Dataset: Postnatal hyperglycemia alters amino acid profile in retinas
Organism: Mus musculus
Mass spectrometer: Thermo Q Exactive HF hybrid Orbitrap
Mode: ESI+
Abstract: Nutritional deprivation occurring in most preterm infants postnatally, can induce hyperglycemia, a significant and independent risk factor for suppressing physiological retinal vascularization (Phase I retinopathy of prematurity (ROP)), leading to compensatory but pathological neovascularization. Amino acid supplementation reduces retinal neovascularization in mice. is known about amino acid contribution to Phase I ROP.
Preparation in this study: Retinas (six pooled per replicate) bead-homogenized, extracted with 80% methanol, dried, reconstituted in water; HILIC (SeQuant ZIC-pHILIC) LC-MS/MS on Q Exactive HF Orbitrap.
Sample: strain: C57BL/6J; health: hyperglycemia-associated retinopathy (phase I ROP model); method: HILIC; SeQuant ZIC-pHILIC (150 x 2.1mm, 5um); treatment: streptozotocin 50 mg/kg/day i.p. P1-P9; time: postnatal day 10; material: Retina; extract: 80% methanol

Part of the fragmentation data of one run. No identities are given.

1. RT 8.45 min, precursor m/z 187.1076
70.066 (100), 187.108 (22)

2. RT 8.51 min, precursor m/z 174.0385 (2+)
53.060 (1), 59.523 (1), 78.268 (1), 86.187 (1), 115.076 (7), 123.212 (1), 137.551 (1), 174.039 (100)

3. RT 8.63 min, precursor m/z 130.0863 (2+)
50.487 (1), 56.050 (4), 57.071 (3), 74.097 (4), 84.045 (2), 84.081 (100), 115.404 (2), 130.087 (28), 133.764 (1), 133.837 (1)

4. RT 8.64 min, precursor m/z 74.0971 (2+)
56.867 (1), 57.071 (2), 59.637 (1), 60.255 (1), 61.480 (1), 74.097 (100), 78.266 (1), 88.353 (1)

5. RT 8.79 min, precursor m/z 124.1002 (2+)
59.068 (22), 61.065 (2), 65.905 (1), 77.092 (100), 78.267 (1), 81.873 (1), 83.061 (4), 86.334 (1), 100.528 (2), 101.497 (1), 106.093 (1)

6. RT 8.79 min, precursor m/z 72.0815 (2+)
53.039 (5), 55.055 (100), 56.050 (4), 57.058 (26), 72.081 (67)

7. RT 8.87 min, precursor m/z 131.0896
56.050 (3), 57.054 (4), 84.081 (23), 85.085 (100), 131.090 (33)

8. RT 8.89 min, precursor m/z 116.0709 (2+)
70.066 (100), 116.071 (17)

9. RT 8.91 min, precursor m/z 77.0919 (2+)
57.053 (4), 59.068 (100), 60.057 (3), 61.065 (20), 77.092 (51)

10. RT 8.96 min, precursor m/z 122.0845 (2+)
58.895 (1), 75.076 (100), 122.085 (21)

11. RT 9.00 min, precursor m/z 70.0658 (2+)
68.050 (2), 70.066 (100)

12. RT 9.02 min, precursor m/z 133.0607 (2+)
66.395 (19), 72.045 (47), 73.040 (42), 90.055 (100), 115.050 (98)

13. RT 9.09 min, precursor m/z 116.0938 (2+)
70.066 (100)

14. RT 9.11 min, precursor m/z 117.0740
70.066 (29), 71.069 (100), 117.074 (22)

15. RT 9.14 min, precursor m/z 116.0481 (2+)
70.066 (100)

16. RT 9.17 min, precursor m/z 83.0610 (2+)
68.605 (35), 71.092 (37), 72.139 (35), 83.061 (100), 88.097 (33)

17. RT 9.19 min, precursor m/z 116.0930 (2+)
70.066 (100)

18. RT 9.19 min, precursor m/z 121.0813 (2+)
51.291 (2), 72.261 (1), 74.073 (100), 74.079 (19), 75.076 (12), 121.081 (17)

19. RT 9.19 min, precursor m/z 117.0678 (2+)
70.066 (28), 71.069 (100)

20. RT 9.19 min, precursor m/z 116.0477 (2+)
70.066 (100)

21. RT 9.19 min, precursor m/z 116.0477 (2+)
70.066 (100)

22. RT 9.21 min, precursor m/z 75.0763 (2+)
73.061 (2), 75.076 (100)

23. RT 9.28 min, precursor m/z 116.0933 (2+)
70.066 (100)

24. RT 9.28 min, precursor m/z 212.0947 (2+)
58.066 (6), 59.050 (1), 72.081 (5), 88.076 (2), 90.092 (4), 123.011 (3), 168.069 (1), 212.095 (100), 215.497 (2)

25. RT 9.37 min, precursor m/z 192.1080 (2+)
57.053 (2), 70.056 (1), 98.078 (51), 101.070 (18), 111.065 (1), 114.073 (4), 127.076 (23), 130.068 (28), 145.100 (100), 156.074 (16), 174.085 (69), 192.108 (11)

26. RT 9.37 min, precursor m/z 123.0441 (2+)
53.039 (8), 57.201 (2), 67.055 (3), 71.662 (1), 75.076 (3), 76.082 (2), 77.039 (7), 81.819 (2), 95.050 (100), 98.705 (2), 99.493 (2), 105.045 (7), 123.044 (33), 141.807 (2)

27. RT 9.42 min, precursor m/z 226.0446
64.001 (1), 155.043 (3), 215.042 (3), 215.068 (8), 226.045 (100)

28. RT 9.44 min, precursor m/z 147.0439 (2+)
50.839 (3), 54.559 (3), 64.928 (10), 65.039 (13), 88.358 (3), 89.892 (3), 91.055 (59), 100.529 (3), 101.079 (9), 103.054 (7), 119.049 (100), 123.965 (14), 124.856 (2), 133.842 (2), 147.044 (47), 160.709 (4), 163.760 (3)

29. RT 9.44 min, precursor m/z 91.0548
54.999 (4), 65.039 (25), 67.915 (5), 91.055 (100)

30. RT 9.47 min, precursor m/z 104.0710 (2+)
51.263 (3), 57.034 (5), 58.066 (100), 60.082 (5), 66.973 (3), 80.385 (3), 86.061 (15), 104.071 (10)

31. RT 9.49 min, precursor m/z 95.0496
53.039 (16), 68.051 (7), 95.050 (100)

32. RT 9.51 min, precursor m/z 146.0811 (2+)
57.034 (1), 60.082 (7), 82.066 (6), 83.074 (1), 84.081 (1), 87.045 (17), 98.060 (2), 100.076 (100), 128.071 (3), 146.081 (46), 157.080 (1)

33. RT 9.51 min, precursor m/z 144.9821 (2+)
51.139 (3), 51.292 (3), 52.571 (2), 60.462 (3), 62.930 (50), 70.056 (5), 73.652 (3), 88.359 (3), 98.078 (72), 100.528 (3), 104.251 (3), 114.073 (6), 121.966 (100), 127.076 (22), 142.200 (3), 144.982 (13)

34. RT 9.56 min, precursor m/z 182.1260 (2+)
53.039 (1), 65.039 (2), 77.039 (3), 91.055 (53), 95.050 (19), 107.050 (4), 109.065 (1), 118.065 (1), 119.049 (24), 123.044 (30), 136.076 (100), 147.044 (18), 165.055 (66)

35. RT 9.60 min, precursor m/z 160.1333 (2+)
55.055 (23), 58.066 (1), 59.050 (6), 60.082 (28), 83.050 (6), 101.060 (26), 160.133 (100)

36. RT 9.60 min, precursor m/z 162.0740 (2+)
57.034 (13), 58.066 (9), 59.074 (7), 60.082 (100), 85.029 (47), 102.092 (38), 103.039 (84)

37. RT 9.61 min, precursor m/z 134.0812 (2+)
54.408 (4), 70.066 (44), 79.504 (3), 87.782 (4), 88.076 (100), 100.530 (4), 102.584 (4), 116.071 (15), 134.081 (12), 139.256 (4)

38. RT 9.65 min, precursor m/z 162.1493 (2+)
57.034 (12), 58.066 (8), 59.074 (7), 60.082 (100), 85.029 (46), 102.092 (31), 103.039 (87)

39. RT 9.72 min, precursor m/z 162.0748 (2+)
57.034 (16), 58.066 (10), 59.074 (7), 60.082 (100), 85.029 (46), 102.092 (40), 103.039 (90)

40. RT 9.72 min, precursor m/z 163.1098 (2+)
57.034 (14), 58.038 (11), 58.066 (8), 59.069 (6), 59.074 (6), 60.082 (100), 61.085 (78), 85.029 (38), 86.032 (44), 102.092 (20), 103.039 (71), 103.095 (41), 104.043 (84)

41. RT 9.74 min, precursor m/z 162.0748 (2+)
57.034 (15), 58.066 (7), 59.074 (7), 60.082 (100), 85.029 (48), 102.092 (36), 103.039 (88)

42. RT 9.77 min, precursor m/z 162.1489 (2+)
57.034 (13), 58.066 (6), 59.074 (6), 60.082 (100), 85.029 (40), 102.092 (33), 103.039 (84)

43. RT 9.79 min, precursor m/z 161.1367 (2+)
55.055 (12), 56.058 (13), 58.066 (1), 59.050 (3), 59.882 (1), 60.053 (2), 60.082 (17), 61.085 (9), 83.050 (2), 84.053 (3), 101.060 (12), 101.715 (1), 102.064 (17), 115.059 (1), 161.137 (100), 173.859 (1)

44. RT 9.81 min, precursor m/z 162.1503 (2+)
57.034 (11), 58.066 (7), 59.074 (7), 60.082 (100), 85.029 (38), 102.092 (31), 103.039 (82)

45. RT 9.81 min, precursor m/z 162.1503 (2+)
57.034 (12), 58.066 (8), 59.074 (5), 60.082 (100), 85.029 (41), 102.092 (36), 103.039 (97)

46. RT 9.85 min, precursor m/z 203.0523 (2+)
70.066 (78), 72.279 (2), 100.535 (1), 154.679 (2), 166.917 (2), 167.924 (2), 180.040 (2), 199.140 (2), 203.053 (100), 215.799 (13), 218.216 (2)

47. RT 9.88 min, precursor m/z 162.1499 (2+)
57.034 (13), 58.066 (8), 59.074 (6), 60.082 (100), 85.029 (42), 102.092 (37), 103.039 (88)

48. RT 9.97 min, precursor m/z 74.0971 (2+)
56.051 (2), 57.071 (1), 60.493 (1), 74.097 (100), 78.793 (1)

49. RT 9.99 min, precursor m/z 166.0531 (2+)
51.746 (3), 56.050 (32), 63.089 (3), 66.517 (3), 74.024 (100), 75.027 (29), 84.819 (3), 88.356 (3), 90.252 (3), 94.008 (3), 102.055 (14), 118.598 (4), 120.081 (16), 124.087 (5), 126.738 (3), 127.334 (3), 149.027 (15), 166.053 (20)

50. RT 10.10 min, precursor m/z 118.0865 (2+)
55.231 (2), 59.256 (2), 69.034 (18), 71.050 (3), 72.081 (5), 78.267 (2), 82.066 (6), 87.045 (100), 100.076 (35), 100.532 (2), 118.087 (22)

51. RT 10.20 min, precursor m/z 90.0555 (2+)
61.122 (13), 62.657 (17), 66.585 (13), 72.082 (100), 73.398 (12), 74.576 (13), 90.056 (89)

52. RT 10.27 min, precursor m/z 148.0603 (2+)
56.050 (66), 63.268 (6), 74.061 (15), 74.603 (6), 77.646 (6), 88.354 (8), 102.055 (100), 163.137 (6)

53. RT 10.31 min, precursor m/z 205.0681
145.958 (1), 176.961 (2), 187.974 (1), 188.071 (1), 205.068 (100)

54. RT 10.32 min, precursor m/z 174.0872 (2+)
59.328 (1), 60.056 (8), 68.050 (11), 69.034 (3), 70.066 (67), 71.050 (12), 86.060 (2), 88.076 (2), 99.467 (1), 111.190 (2), 112.087 (2), 114.055 (100), 128.081 (2), 130.097 (2), 146.094 (1), 148.329 (2), 174.087 (42), 185.617 (1)

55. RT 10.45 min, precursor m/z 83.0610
58.887 (39), 73.112 (34), 78.704 (41), 80.572 (33), 83.061 (100)

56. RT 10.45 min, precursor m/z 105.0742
51.291 (27), 57.235 (25), 58.038 (64), 58.750 (25), 79.530 (29), 87.064 (100)

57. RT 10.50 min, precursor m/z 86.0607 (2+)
50.879 (11), 54.825 (12), 57.034 (100), 86.061 (35), 88.940 (13)

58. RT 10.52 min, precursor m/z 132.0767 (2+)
68.050 (2), 86.061 (4), 86.097 (1), 87.056 (3), 90.056 (100), 114.067 (2), 129.728 (1), 130.277 (1), 132.077 (64)

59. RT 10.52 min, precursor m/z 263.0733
86.986 (1), 96.914 (1), 171.042 (1), 186.935 (1), 197.005 (1), 214.127 (5), 214.153 (2), 263.074 (100)

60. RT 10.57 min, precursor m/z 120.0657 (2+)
56.050 (73), 56.548 (4), 57.034 (6), 69.380 (3), 74.061 (100), 88.358 (3), 102.055 (20), 115.404 (3), 120.065 (6)
